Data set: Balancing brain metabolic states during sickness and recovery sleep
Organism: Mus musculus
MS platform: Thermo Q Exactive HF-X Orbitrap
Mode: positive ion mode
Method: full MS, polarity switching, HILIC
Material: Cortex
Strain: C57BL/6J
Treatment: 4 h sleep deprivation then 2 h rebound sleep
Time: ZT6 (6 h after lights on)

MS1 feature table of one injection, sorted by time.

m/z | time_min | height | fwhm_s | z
193.9927 | 17.13 | 3.1e5 | 39 | -
114.0662 | 17.15 | 2.2e6 | 17 | -
352.9246 | 17.17 | 2.7e5 | 5 | -
280.9934 | 17.19 | 7.6e5 | 161 | -
176.9895 | 17.19 | 5.5e5 | 16 | -
550.8806 | 17.21 | 2.5e6 | 144 | -
135.1015 | 17.23 | 3.1e6 | 8 | -
213.0947 | 17.23 | 3.6e5 | 54 | -
352.9449 | 17.23 | 3.1e5 | 19 | -
104.0706 | 17.26 | 4.6e6 | 19 | -
122.0811 | 17.26 | 2.6e6 | 10 | -
86.0600 | 17.26 | 1.2e6 | 25 | -
194.0845 | 17.30 | 4.3e6 | 12 | -
135.1015 | 17.32 | 2.8e6 | 6 | -
122.0812 | 17.34 | 2.4e6 | 9 | -
114.0662 | 17.34 | 2.2e6 | 10 | -
212.0997 | 17.34 | 4.9e5 | 47 | -
220.1820 | 17.36 | 3.8e5 | 141 | -
352.9222 | 17.38 | 3.5e5 | 29 | -
212.0890 | 17.40 | 4.3e5 | 12 | -
98.9841 | 17.41 | 1.2e6 | 27 | -
135.1015 | 17.43 | 3.0e6 | 24 | -
118.0862 | 17.45 | 6.1e6 | 24 | -
194.0845 | 17.45 | 4.2e6 | 12 | -
728.8064 | 17.45 | 5.7e5 | 125 | -
176.9674 | 17.45 | 5.3e5 | 5 | -
352.9476 | 17.45 | 3.6e5 | 104 | -
415.9307 | 17.47 | 2.5e5 | 145 | -
212.0894 | 17.51 | 3.8e5 | 17 | -
353.9381 | 17.53 | 1.1e6 | 142 | -
122.0811 | 17.55 | 2.4e6 | 5 | 1
178.9754 | 17.55 | 1.0e6 | 154 | -
86.0600 | 17.56 | 1.2e6 | 48 | -
177.9745 | 17.56 | 9.4e5 | 154 | -
194.0845 | 17.62 | 4.6e6 | 10 | -
217.9977 | 17.62 | 3.2e6 | 90 | -
132.1019 | 17.62 | 2.2e6 | 12 | -
530.9029 | 17.66 | 3.5e5 | 126 | -
104.0705 | 17.68 | 4.7e6 | 14 | -
122.0811 | 17.68 | 2.9e6 | 18 | -
217.1797 | 17.72 | 3.3e5 | 275 | -
352.9227 | 17.77 | 3.9e5 | 45 | -
193.9928 | 17.77 | 2.9e5 | 34 | -
199.9871 | 17.79 | 1.0e6 | 150 | -
880.8262 | 17.79 | 7.8e5 | 133 | -
104.0705 | 17.81 | 4.0e6 | 6 | -
130.0499 | 17.83 | 2.1e6 | 37 | -
176.9899 | 17.85 | 6.0e5 | 30 | -
212.0893 | 17.85 | 4.8e5 | 32 | -
411.9174 | 17.85 | 4.2e5 | 149 | -
132.1019 | 17.87 | 2.3e6 | 16 | -
308.0907 | 17.88 | 7.0e5 | 150 | -
176.9519 | 17.88 | 6.5e5 | 43 | -
122.0811 | 17.96 | 2.1e6 | 5 | -
176.9668 | 17.96 | 7.5e5 | 28 | -
212.0892 | 17.96 | 4.8e5 | 35 | -
193.9930 | 17.96 | 2.6e5 | 27 | -
904.7713 | 17.98 | 4.8e5 | 113 | -
122.0811 | 18.00 | 2.5e6 | 15 | -
129.1273 | 18.00 | 3.6e5 | 357 | -
176.9735 | 18.02 | 1.6e6 | 6 | -
74.0600 | 18.02 | 6.2e5 | 432 | -
98.9841 | 18.03 | 1.3e6 | 33 | -
129.0910 | 18.11 | 1.1e6 | 368 | -
115.0753 | 18.13 | 1.3e6 | 300 | -
135.1015 | 18.15 | 2.9e6 | 35 | -
124.0869 | 18.17 | 7.6e5 | 46 | -
104.0705 | 18.18 | 4.2e6 | 11 | -
354.9389 | 18.24 | 1.0e6 | 142 | -
176.9671 | 18.24 | 6.5e5 | 29 | -
104.0705 | 18.26 | 4.3e6 | 6 | -
194.0020 | 18.26 | 2.8e5 | 24 | -
552.8443 | 18.28 | 1.7e6 | 141 | -
369.9614 | 18.30 | 9.6e5 | 142 | -
176.9667 | 18.30 | 7.3e5 | 18 | -
352.9229 | 18.30 | 3.8e5 | 62 | -
193.9928 | 18.30 | 2.5e5 | 32 | -
194.0845 | 18.35 | 4.9e6 | 61 | -
212.0895 | 18.39 | 4.9e5 | 32 | -
352.9244 | 18.39 | 3.8e5 | 18 | -
104.0705 | 18.41 | 4.7e6 | 17 | -
122.0811 | 18.41 | 2.8e6 | 26 | -
217.1070 | 18.41 | 2.7e6 | 191 | -
114.0662 | 18.41 | 2.3e6 | 73 | 1
132.1019 | 18.41 | 2.2e6 | 14 | -
143.1067 | 18.41 | 1.7e6 | 108 | -
136.0216 | 18.41 | 1.7e6 | 528 | -
98.9841 | 18.41 | 1.4e6 | 32 | -
214.0991 | 18.41 | 4.6e5 | 164 | -
99.0440 | 18.41 | 2.5e5 | 152 | -
158.9607 | 18.43 | 3.2e6 | 135 | -
130.0499 | 18.43 | 2.2e6 | 121 | 1
550.8681 | 18.45 | 9.3e5 | 136 | -
536.8844 | 18.47 | 4.6e5 | 121 | -
171.1128 | 18.49 | 3.1e6 | 97 | -
193.9927 | 18.49 | 2.9e5 | 27 | -
152.1281 | 18.52 | 1.6e6 | 262 | -
196.0020 | 18.52 | 4.1e5 | 156 | -
239.1388 | 18.56 | 2.9e6 | 141 | -
135.1015 | 18.58 | 2.8e6 | 8 | -
